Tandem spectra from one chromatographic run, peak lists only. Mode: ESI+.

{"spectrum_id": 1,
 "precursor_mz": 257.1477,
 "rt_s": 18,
 "mz": [80.949, 82.947, 96.079, 114.089, 118.086, 125.002, 138.052, 140.068, 141.073, 164.926],
 "RelativeIntensity": [19, 18, 5, 5, 9, 7, 4, 100, 5, 8]}

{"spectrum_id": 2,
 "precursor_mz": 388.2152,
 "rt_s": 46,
 "mz": [106.066, 132.046, 138.057, 143.118, 148.038, 150.056, 151.061, 162.055, 176.070, 177.057, 194.046, 195.052, 212.092, 241.097, 253.063, 253.097, 255.112, 297.087, 299.103, 343.093, 344.094, 345.102],
 "RelativeIntensity": [21, 28, 29, 15, 14, 100, 13, 18, 15, 13, 17, 30, 20, 13, 27, 20, 13, 26, 27, 31, 13, 14]}

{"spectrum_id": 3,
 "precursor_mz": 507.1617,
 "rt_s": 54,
 "mz": [126.055, 130.051, 138.054, 144.069, 168.068, 172.106, 186.081, 204.085, 238.119, 271.132, 333.182, 345.108, 346.112, 399.187, 400.189, 507.166],
 "RelativeIntensity": [15, 4, 21, 8, 5, 7, 5, 5, 17, 6, 10, 100, 28, 7, 4, 17]}

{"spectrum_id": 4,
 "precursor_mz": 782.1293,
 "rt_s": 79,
 "mz": [144.082, 145.086, 161.109, 162.109, 622.029, 623.035],
 "RelativeIntensity": [100, 11, 25, 4, 22, 4]}

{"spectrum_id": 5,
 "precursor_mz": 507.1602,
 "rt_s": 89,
 "mz": [136.076, 345.110, 346.109, 507.156],
 "RelativeIntensity": [5, 100, 22, 12]}

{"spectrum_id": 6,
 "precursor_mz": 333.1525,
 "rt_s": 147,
 "mz": [105.035, 149.016, 149.061, 150.064],
 "RelativeIntensity": [20, 2, 100, 10]}

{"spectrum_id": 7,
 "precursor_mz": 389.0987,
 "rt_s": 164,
 "mz": [132.042, 136.079, 138.058, 145.024, 150.057, 162.055, 208.061, 253.096, 269.085, 271.076, 297.089, 301.117, 343.093, 387.160, 389.099],
 "RelativeIntensity": [10, 6, 7, 5, 43, 6, 6, 12, 10, 6, 13, 5, 17, 8, 100]}

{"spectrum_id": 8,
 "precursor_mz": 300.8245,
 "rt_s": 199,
 "mz": [70.067, 84.082, 86.098, 110.072, 112.085, 120.083, 129.103, 130.064, 132.081, 136.075, 155.080, 159.063, 159.090, 170.058, 209.092, 212.119, 224.180, 225.100, 226.085, 226.121, 243.108, 253.095],
 "RelativeIntensity": [10, 32, 17, 100, 6, 21, 48, 9, 5, 6, 5, 7, 7, 5, 13, 6, 6, 5, 6, 8, 12, 6]}

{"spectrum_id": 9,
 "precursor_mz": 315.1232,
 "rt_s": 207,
 "mz": [86.098, 105.034, 106.037, 110.072, 120.081, 129.102, 131.003, 149.015, 149.060, 150.065, 157.135, 188.070, 221.031, 239.045],
 "RelativeIntensity": [21, 30, 2, 2, 2, 2, 3, 5, 100, 8, 12, 3, 2, 3]}

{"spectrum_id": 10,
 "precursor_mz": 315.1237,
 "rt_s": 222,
 "mz": [103.056, 105.035, 106.039, 120.081, 121.085, 149.009, 149.061, 150.063, 167.026, 175.028, 221.033],
 "RelativeIntensity": [2, 29, 4, 36, 3, 5, 100, 10, 3, 2, 2]}

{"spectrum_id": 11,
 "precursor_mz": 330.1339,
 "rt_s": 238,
 "mz": [105.034, 117.034, 135.046, 145.029, 149.059, 150.065, 151.075, 163.039, 164.043, 177.055, 178.057],
 "RelativeIntensity": [20, 4, 2, 20, 100, 7, 3, 21, 2, 15, 3]}

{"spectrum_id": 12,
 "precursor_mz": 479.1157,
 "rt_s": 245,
 "mz": [120.080, 136.078, 159.092, 188.077, 231.118, 285.049, 302.042, 317.066, 318.067, 467.117],
 "RelativeIntensity": [14, 6, 6, 5, 6, 4, 12, 100, 22, 5]}

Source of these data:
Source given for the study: food fermentation metagenome
MS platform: maXis
Preparation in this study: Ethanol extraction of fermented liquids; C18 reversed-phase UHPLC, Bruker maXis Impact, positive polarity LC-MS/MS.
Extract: ethanol
Method: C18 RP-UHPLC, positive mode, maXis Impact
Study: GFOP - Food - Plate3 fermentedLQ
